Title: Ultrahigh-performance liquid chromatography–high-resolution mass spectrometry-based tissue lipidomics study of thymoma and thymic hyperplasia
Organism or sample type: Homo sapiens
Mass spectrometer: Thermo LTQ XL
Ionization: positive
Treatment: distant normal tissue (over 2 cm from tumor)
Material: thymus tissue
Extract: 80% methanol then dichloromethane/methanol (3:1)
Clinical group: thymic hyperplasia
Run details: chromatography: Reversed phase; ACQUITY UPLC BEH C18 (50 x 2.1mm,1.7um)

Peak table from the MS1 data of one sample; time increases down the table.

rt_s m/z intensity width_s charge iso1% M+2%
939 699.593 1.2e4 13 1 63 -
939 763.661 6.9e3 17 - - -
939 918.786 3.7e3 7 - - -
940 698.627 5.5e3 22 - - -
940 144.065 4.1e3 117 - - -
940 876.762 3.8e3 41 - - -
941 171.149 4.2e4 139 1 7 -
941 842.720 1.7e4 7 - - -
941 796.700 6.5e3 19 1 47 -
942 814.688 1.3e4 8 - - -
942 762.658 1.1e4 15 - - -
942 196.811 8.0e3 21 - - -
942 464.371 4.9e3 78 - - -
942 850.746 4.5e3 51 - - -
942 560.574 3.7e3 8 - - -
943 960.819 2.2e4 14 1 60 -
943 864.763 1.3e4 15 - - -
943 102.092 1.1e4 8 - - -
943 724.642 9.8e3 18 1 55 -
943 921.816 4.1e3 7 - - -
944 196.813 7.1e3 7 - - -
944 895.734 6.3e3 11 1 65 -
944 760.860 5.4e3 8 1 46 -
944 751.661 5.1e3 15 - - -
946 221.060 2.1e4 75 - - -
946 101.868 1.1e4 11 - - -
946 970.839 9.3e3 16 - - -
946 104.982 4.1e3 10 - - -
946 893.719 3.9e3 7 - - -
947 864.742 3.6e4 5 1 51 14
947 801.672 1.7e4 5 1 52 -
947 652.658 4.1e3 9 - - -
948 750.658 1.2e4 15 - - -
948 819.682 4.0e3 7 - - -
948 810.715 3.8e3 37 - - -
949 664.658 4.8e3 18 - - -
950 971.843 6.3e3 15 1 36 -
950 869.743 5.0e3 12 - - -
950 840.706 4.6e3 11 - - -
950 244.190 3.8e3 20 - - -
950 878.779 3.7e3 15 1 61 -
951 892.737 3.7e4 6 1 55 11
951 110.059 8.1e3 80 - - -
951 866.720 6.2e3 14 1 62 -
951 970.781 3.9e3 8 - - -
952 920.768 4.5e4 6 1 58 15
952 948.339 2.7e4 7 1 91 75
952 1179.825 1.4e4 8 1 63 24
952 864.762 1.0e4 21 1 55 -
952 102.369 9.2e3 4 - - -
952 802.689 8.9e3 22 - - -
952 858.728 5.9e3 7 1 39 -
952 102.480 5.4e3 4 - - -
952 757.631 4.5e3 30 - - -
952 198.690 4.3e3 8 - - -
952 307.054 3.9e3 63 - - -
953 196.805 8.6e3 12 - - -
953 776.673 8.1e3 12 - - -
953 743.615 4.4e3 28 - - -
953 696.647 3.9e3 20 - - -
953 841.708 3.8e3 11 - - -
954 117.146 3.5e4 5 - - -
954 117.257 3.4e4 5 - - -
954 117.368 3.4e4 5 - - -
954 117.479 1.7e4 4 - - -
954 144.101 9.2e3 58 - - -
955 740.674 4.6e4 9 - - -
955 712.643 4.1e4 12 1 39 9
956 766.690 6.0e4 11 1 48 -
956 838.747 4.7e3 37 - - -
956 870.736 4.2e3 11 - - -
956 842.704 3.8e3 9 - - -
956 129.101 3.6e3 20 - - -
957 738.658 4.1e4 13 1 46 -
957 630.616 1.6e4 25 1 40 -
957 141.113 8.4e3 65 - - -
957 803.692 4.4e3 20 - - -
957 871.739 3.9e3 18 - - -
957 882.737 3.6e3 29 - - -
958 116.143 5.9e4 71 - - -
958 878.757 5.2e4 6 1 45 18
958 874.722 4.0e3 6 - - -
959 145.169 6.5e4 133 - - -
959 124.039 4.3e3 15 - - -
959 113.070 4.2e3 53 - - -
960 205.085 1.3e4 47 - - -
960 821.658 6.6e3 6 1 53 -
960 175.163 5.3e3 24 - - -
960 868.718 4.4e3 8 - - -
960 834.703 3.6e3 4 - - -
961 920.825 3.8e4 17 1 50 -
961 892.794 2.8e4 31 1 57 29
961 918.752 1.6e4 10 1 67 -
961 114.065 7.3e3 35 - - -
961 948.786 5.3e3 12 - - -
961 972.856 5.2e3 20 1 74 -
962 123.055 3.7e4 432 - - -
962 100.111 1.5e4 77 - - -
962 1061.822 4.2e3 10 1 60 -
962 897.754 3.8e3 21 - - -
963 272.937 6.2e3 47 - - -
965 946.840 3.7e4 14 1 59 -
965 130.158 1.9e4 133 - - -
965 325.219 1.0e4 74 - - -
965 866.778 6.4e3 29 1 85 -
965 678.673 6.3e3 8 1 33 -
965 198.694 4.8e3 20 - - -
966 726.658 1.3e4 16 1 37 -
966 895.811 5.9e3 22 - - -
966 852.762 3.9e3 32 - - -
968 880.715 8.1e3 7 1 67 -
968 908.746 7.7e3 7 1 64 -
968 1037.822 4.8e3 10 1 80 -
969 102.533 5.1e4 7 - - -
969 102.645 3.2e4 6 - - -
969 899.706 1.8e4 6 1 44 18
969 915.680 8.8e3 7 1 75 -
969 782.710 4.7e3 16 - - -
969 951.818 4.0e3 6 - - -
970 752.674 3.4e4 19 1 47 7
970 944.766 2.9e4 6 1 68 -
970 972.798 2.2e4 6 1 74 -
970 1022.358 2.2e4 9 1 84 76
970 110.483 7.8e3 5 - - -
970 110.594 4.8e3 5 - - -
971 1156.344 4.8e4 6 1 113 88
971 125.593 1.6e4 4 - - -
971 125.482 1.6e4 4 - - -
971 125.370 1.5e4 4 - - -
972 829.705 5.7e4 6 1 48 13
972 892.774 4.9e4 6 1 57 -
972 378.999 7.9e3 68 - - -
972 103.122 6.8e3 48 - - -
972 847.717 4.6e3 6 - - -
972 848.723 4.5e3 5 - - -
972 895.810 4.1e3 15 - - -
973 778.690 7.2e4 13 1 42 -
973 948.854 7.8e3 17 1 63 -
973 231.116 7.1e3 29 - - -
973 922.835 6.2e3 15 1 62 -
973 884.750 5.4e3 26 1 69 -
973 856.720 5.1e3 21 - - -
974 804.705 3.3e4 11 1 52 -
974 847.819 7.3e3 6 1 67 -
974 802.761 6.8e3 7 1 40 -
974 118.122 5.2e3 33 - - -
974 922.842 4.7e3 13 - - -
974 632.632 4.3e3 42 - - -
974 1000.325 3.7e3 10 - - -
975 832.736 3.8e4 9 1 54 14
975 884.769 7.7e3 8 1 54 -
975 171.185 5.6e3 60 - - -
975 724.715 3.7e3 20 - - -
976 910.783 9.3e3 5 1 58 -
976 830.722 7.4e3 22 - - -
976 794.747 4.2e3 15 - - -
977 324.216 7.5e4 74 - - -
977 974.814 3.1e4 5 1 59 30
977 882.751 8.9e3 7 1 60 -
978 768.706 6.9e4 8 1 41 8
978 740.675 5.7e4 9 1 38 10
978 856.736 9.1e3 10 1 65 -
978 102.309 7.7e3 5 - - -
978 157.133 6.9e3 6 - - -
978 105.424 5.9e3 4 - - -
978 771.645 4.8e3 9 - - -
978 925.720 4.3e3 6 1 56 -
979 100.075 5.0e3 12 - - -
979 724.678 4.0e3 22 1 44 -
980 823.676 1.3e4 6 1 59 -
980 797.660 9.2e3 7 1 50 -
980 839.652 4.5e3 5 - - -
981 849.692 1.6e4 7 1 47 14
982 831.724 3.8e3 22 - - -
983 896.723 1.4e4 5 - - -
983 865.665 5.4e3 7 1 71 -
984 896.811 2.0e4 11 1 60 68
984 870.798 1.2e4 11 1 84 -
984 794.705 7.8e3 11 - - -
984 896.857 7.6e3 9 1 57 69
984 893.797 5.6e3 14 - - -
984 980.860 5.5e3 9 1 75 -
985 1068.345 5.2e4 7 1 104 83
985 901.722 4.3e4 9 1 61 21
985 102.980 2.3e4 7 - - -
985 897.807 1.7e4 6 1 79 -
985 820.719 9.0e3 8 - - -
985 224.195 7.4e3 8 - - -
985 938.812 4.7e3 7 - - -
985 853.725 3.7e3 9 - - -
985 231.203 3.6e3 8 - - -
986 917.696 1.9e4 9 1 78 18
986 1096.375 1.5e4 7 1 91 70
986 196.809 1.3e4 8 - - -
986 429.193 5.3e3 9 - - -
986 965.680 4.8e3 9 - - -
986 224.446 4.7e3 8 - - -
986 618.037 4.2e3 9 - - -
986 912.781 3.9e3 7 - - -
986 224.698 3.7e3 9 - - -
